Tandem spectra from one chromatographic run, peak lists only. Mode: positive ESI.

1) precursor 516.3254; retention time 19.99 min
very strong: m/z 516.3257

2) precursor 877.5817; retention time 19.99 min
very strong: m/z 877.5827
medium: m/z 875.5676, 819.5085, 198.9722

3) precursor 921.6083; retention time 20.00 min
very strong: m/z 921.6093
weak: m/z 919.6004

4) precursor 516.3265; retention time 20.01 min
very strong: m/z 516.3256
weak: m/z 309.2783

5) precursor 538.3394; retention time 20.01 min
very strong: m/z 538.3384
weak: m/z 226.9512, 309.2774

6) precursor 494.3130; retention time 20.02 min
very strong: m/z 494.3126

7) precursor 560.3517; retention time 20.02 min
very strong: m/z 560.3523
weak: m/z 309.2790

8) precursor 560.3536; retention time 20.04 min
very strong: m/z 560.3523
weak: m/z 309.2796

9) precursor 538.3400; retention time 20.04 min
very strong: m/z 538.3389
medium: m/z 265.9620

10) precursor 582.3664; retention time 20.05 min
very strong: m/z 582.3648
medium: m/z 242.9255, 226.9499

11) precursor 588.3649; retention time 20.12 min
very strong: m/z 588.3643

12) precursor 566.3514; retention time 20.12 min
very strong: m/z 566.3517
strong: m/z 226.9508
medium: m/z 90.9766, 362.9247
weak: m/z 294.9383

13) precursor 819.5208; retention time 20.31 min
very strong: m/z 819.5098
strong: m/z 198.9739
medium: m/z 124.9371

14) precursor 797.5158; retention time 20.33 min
very strong: m/z 195.0025
medium: m/z 797.5276, 603.5325, 625.5152

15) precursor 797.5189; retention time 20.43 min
very strong: m/z 195.0023
medium: m/z 797.5269, 603.5313
weak: m/z 625.5149

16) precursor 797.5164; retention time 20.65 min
very strong: m/z 195.0027
medium: m/z 797.5269, 603.5330
weak: m/z 625.5161, 196.0063

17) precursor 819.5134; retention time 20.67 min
very strong: m/z 819.5100
strong: m/z 198.9742
weak: m/z 124.9370

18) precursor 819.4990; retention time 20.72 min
very strong: m/z 819.5070
strong: m/z 198.9734
medium: m/z 124.9370

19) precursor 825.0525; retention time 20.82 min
very strong: m/z 825.0536
medium: m/z 226.9514
weak: m/z 309.2792

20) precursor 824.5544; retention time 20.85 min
very strong: m/z 824.5513
medium: m/z 309.2777
weak: m/z 90.9764

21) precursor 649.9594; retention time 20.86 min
very strong: m/z 649.9572
medium: m/z 648.4529, 242.9244

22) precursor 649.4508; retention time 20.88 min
very strong: m/z 649.4550
weak: m/z 226.9512

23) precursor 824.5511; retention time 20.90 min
very strong: m/z 824.5516
medium: m/z 309.2778

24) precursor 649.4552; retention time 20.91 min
very strong: m/z 649.4556
weak: m/z 648.9477, 648.4516

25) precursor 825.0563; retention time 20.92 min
very strong: m/z 825.0534
weak: m/z 226.9504

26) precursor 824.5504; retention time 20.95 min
very strong: m/z 824.5521
weak: m/z 309.2784

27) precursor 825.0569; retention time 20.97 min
very strong: m/z 824.5521, 825.0538
strong: m/z 825.5546

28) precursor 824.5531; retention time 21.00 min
very strong: m/z 824.5525
weak: m/z 309.2784, 822.5776

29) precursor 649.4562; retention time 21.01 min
very strong: m/z 649.4555
weak: m/z 242.9240

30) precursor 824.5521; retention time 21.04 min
very strong: m/z 824.5519
weak: m/z 309.2775

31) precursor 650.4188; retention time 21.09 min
very strong: m/z 650.4202
medium: m/z 242.9243, 226.9506

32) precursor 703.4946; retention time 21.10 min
very strong: m/z 703.4955
strong: m/z 226.9510
medium: m/z 90.9770, 362.9269, 672.4343, 158.9651

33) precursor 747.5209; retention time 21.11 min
very strong: m/z 747.5200
medium: m/z 577.5197

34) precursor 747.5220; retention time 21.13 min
very strong: m/z 747.5219
medium: m/z 226.9512
weak: m/z 577.5168

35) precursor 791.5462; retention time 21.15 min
very strong: m/z 791.5463
medium: m/z 198.9741
weak: m/z 226.9516

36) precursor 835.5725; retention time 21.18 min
very strong: m/z 835.5727
medium: m/z 90.9768, 226.9510, 362.9249, 430.9138
weak: m/z 198.9744

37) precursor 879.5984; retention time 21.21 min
very strong: m/z 879.5989
medium: m/z 819.5098, 226.9525
weak: m/z 265.9633, 129.9867

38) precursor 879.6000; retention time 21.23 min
very strong: m/z 879.6003
medium: m/z 819.5074
weak: m/z 226.9506, 265.9630, 90.9764

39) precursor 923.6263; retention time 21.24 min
very strong: m/z 923.6252
medium: m/z 819.5127
weak: m/z 226.9515

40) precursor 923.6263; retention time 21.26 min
very strong: m/z 923.6251
medium: m/z 226.9512, 90.9773
weak: m/z 819.5146

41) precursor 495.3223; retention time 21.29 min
very strong: m/z 495.3209
medium: m/z 226.9517

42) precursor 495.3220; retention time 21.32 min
very strong: m/z 495.3210
strong: m/z 226.9513
medium: m/z 90.9773

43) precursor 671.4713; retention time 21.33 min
very strong: m/z 671.4694
medium: m/z 226.9523, 265.9626, 90.9761

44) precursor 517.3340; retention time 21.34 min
very strong: m/z 517.3339
medium: m/z 517.3705

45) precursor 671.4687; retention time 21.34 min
very strong: m/z 671.4697
medium: m/z 265.9618, 90.9766, 226.9523
weak: m/z 129.9876

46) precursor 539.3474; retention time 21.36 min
very strong: m/z 539.3477
medium: m/z 265.9625, 200.9520, 129.9887, 226.9512

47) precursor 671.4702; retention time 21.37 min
very strong: m/z 671.4691
medium: m/z 226.9521, 265.9627
weak: m/z 90.9764

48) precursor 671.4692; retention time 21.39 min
very strong: m/z 671.4694
medium: m/z 265.9625, 226.9510
weak: m/z 90.9764, 129.9867, 401.9371

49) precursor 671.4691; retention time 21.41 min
very strong: m/z 671.4694
medium: m/z 265.9624, 226.9522
weak: m/z 129.9874, 90.9757

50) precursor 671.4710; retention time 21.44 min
very strong: m/z 671.4698
medium: m/z 265.9626
weak: m/z 226.9514, 129.9880, 90.9765

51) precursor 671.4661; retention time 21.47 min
very strong: m/z 671.4691
medium: m/z 265.9620, 226.9510
weak: m/z 90.9766, 129.9868

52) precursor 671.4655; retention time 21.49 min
very strong: m/z 671.4687
weak: m/z 265.9617, 226.9514, 90.9766, 129.9873, 309.2787, 311.2946

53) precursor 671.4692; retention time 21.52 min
very strong: m/z 671.4682
weak: m/z 226.9506, 265.9617, 90.9766, 129.9876

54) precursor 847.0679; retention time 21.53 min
very strong: m/z 847.0667
medium: m/z 226.9517
weak: m/z 90.9760

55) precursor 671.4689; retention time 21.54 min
very strong: m/z 671.4683
medium: m/z 226.9508, 265.9613
weak: m/z 90.9768, 311.2940, 158.9631

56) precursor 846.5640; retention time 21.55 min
very strong: m/z 846.5665
weak: m/z 226.9504

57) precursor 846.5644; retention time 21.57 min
very strong: m/z 846.5645
weak: m/z 309.2797, 226.9516, 90.9766

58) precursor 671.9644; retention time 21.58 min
very strong: m/z 671.9711
medium: m/z 265.9628, 226.9519
weak: m/z 90.9770, 129.9889

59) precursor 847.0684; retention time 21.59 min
very strong: m/z 847.0676
medium: m/z 226.9511
weak: m/z 90.9771, 309.2778, 844.5883

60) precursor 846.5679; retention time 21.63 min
very strong: m/z 846.5668
medium: m/z 309.2793
weak: m/z 226.9528

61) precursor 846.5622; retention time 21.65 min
very strong: m/z 846.5649
weak: m/z 226.9509, 309.2777, 844.5841, 129.9878, 90.9769

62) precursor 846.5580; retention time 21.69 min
very strong: m/z 846.5659
weak: m/z 309.2776, 226.9513, 844.5834

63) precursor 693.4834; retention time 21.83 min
very strong: m/z 693.4824
medium: m/z 226.9510
weak: m/z 90.9769

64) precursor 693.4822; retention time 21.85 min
very strong: m/z 693.4822
weak: m/z 226.9512, 90.9767, 311.2949

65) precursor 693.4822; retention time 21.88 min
very strong: m/z 693.4834
weak: m/z 226.9526, 311.2946

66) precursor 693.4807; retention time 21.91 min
very strong: m/z 693.4814
weak: m/z 226.9503, 311.2927, 309.2775, 90.9765

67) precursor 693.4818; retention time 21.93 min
very strong: m/z 693.4819
weak: m/z 226.9510, 311.2934, 309.2774

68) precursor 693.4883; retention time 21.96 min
very strong: m/z 693.4825
weak: m/z 226.9506, 90.9767, 309.2780, 311.2951

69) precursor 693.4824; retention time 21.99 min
very strong: m/z 693.4828
weak: m/z 311.2955, 226.9513, 90.9764

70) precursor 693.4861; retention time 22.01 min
very strong: m/z 693.4835
weak: m/z 226.9522, 90.9770, 311.2961

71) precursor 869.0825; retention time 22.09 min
very strong: m/z 869.0821
medium: m/z 226.9515, 90.9771
weak: m/z 129.9878

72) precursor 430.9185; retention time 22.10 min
very strong: m/z 226.9518, 158.9642, 90.9768
medium: m/z 429.3196
weak: m/z 227.9553

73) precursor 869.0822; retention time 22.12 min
very strong: m/z 869.0823
medium: m/z 226.9516, 90.9769, 129.9869

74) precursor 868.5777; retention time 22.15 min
very strong: m/z 868.5806
medium: m/z 226.9515, 309.2794
weak: m/z 158.9633, 90.9763

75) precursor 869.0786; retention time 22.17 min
very strong: m/z 869.0817
medium: m/z 226.9515, 90.9769, 158.9641

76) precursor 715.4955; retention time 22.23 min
very strong: m/z 715.4948
medium: m/z 226.9515
weak: m/z 265.9626, 90.9767

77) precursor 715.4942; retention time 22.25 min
very strong: m/z 715.4940
medium: m/z 265.9623
weak: m/z 226.9509, 90.9766

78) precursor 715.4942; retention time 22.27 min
very strong: m/z 715.4948
weak: m/z 226.9523, 265.9618, 90.9770, 309.2771

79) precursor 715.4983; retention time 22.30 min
very strong: m/z 715.4963
weak: m/z 226.9517, 265.9622, 90.9768, 242.9259, 311.2925

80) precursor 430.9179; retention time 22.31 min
very strong: m/z 226.9515, 158.9640, 90.9767
medium: m/z 429.3190
weak: m/z 227.9541

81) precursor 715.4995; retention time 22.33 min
very strong: m/z 715.4963
weak: m/z 265.9630, 311.2943, 226.9511, 304.9738, 129.9872

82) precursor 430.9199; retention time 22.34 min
very strong: m/z 226.9517, 158.9643, 90.9766
medium: m/z 429.3192
weak: m/z 227.9558

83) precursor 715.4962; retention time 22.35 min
very strong: m/z 715.4962
weak: m/z 226.9516, 90.9770, 265.9621, 309.2794

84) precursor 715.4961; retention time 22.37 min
very strong: m/z 715.4959
weak: m/z 265.9623, 226.9507, 129.9874, 309.2777, 242.9251, 90.9768

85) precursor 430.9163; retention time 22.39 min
very strong: m/z 226.9515, 158.9640, 90.9766
medium: m/z 429.3188, 227.9550

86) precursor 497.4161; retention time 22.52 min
very strong: m/z 226.9516
strong: m/z 90.9767, 158.9639
medium: m/z 497.4177
weak: m/z 294.9393

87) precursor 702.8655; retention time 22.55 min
very strong: m/z 226.9516
strong: m/z 90.9768
medium: m/z 362.9268, 294.9388, 158.9643, 430.9129

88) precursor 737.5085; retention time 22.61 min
very strong: m/z 737.5081
medium: m/z 226.9514, 90.9764, 158.9640, 265.9615, 362.9236, 430.9119

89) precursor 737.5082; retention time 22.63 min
very strong: m/z 737.5087
medium: m/z 226.9511, 90.9765, 158.9643
weak: m/z 265.9621, 362.9253, 430.9132

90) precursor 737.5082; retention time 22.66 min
very strong: m/z 737.5087
medium: m/z 226.9518, 90.9760
weak: m/z 362.9262, 265.9626, 158.9629, 430.9147

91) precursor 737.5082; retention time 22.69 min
very strong: m/z 737.5085
medium: m/z 226.9510
weak: m/z 90.9763, 265.9615, 158.9637, 311.2957, 362.9261

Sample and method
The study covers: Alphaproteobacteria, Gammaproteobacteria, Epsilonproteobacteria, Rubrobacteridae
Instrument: maXis
Material: bacterial cells
Method: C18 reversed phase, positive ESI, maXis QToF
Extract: acetone extract of biomass
Dataset: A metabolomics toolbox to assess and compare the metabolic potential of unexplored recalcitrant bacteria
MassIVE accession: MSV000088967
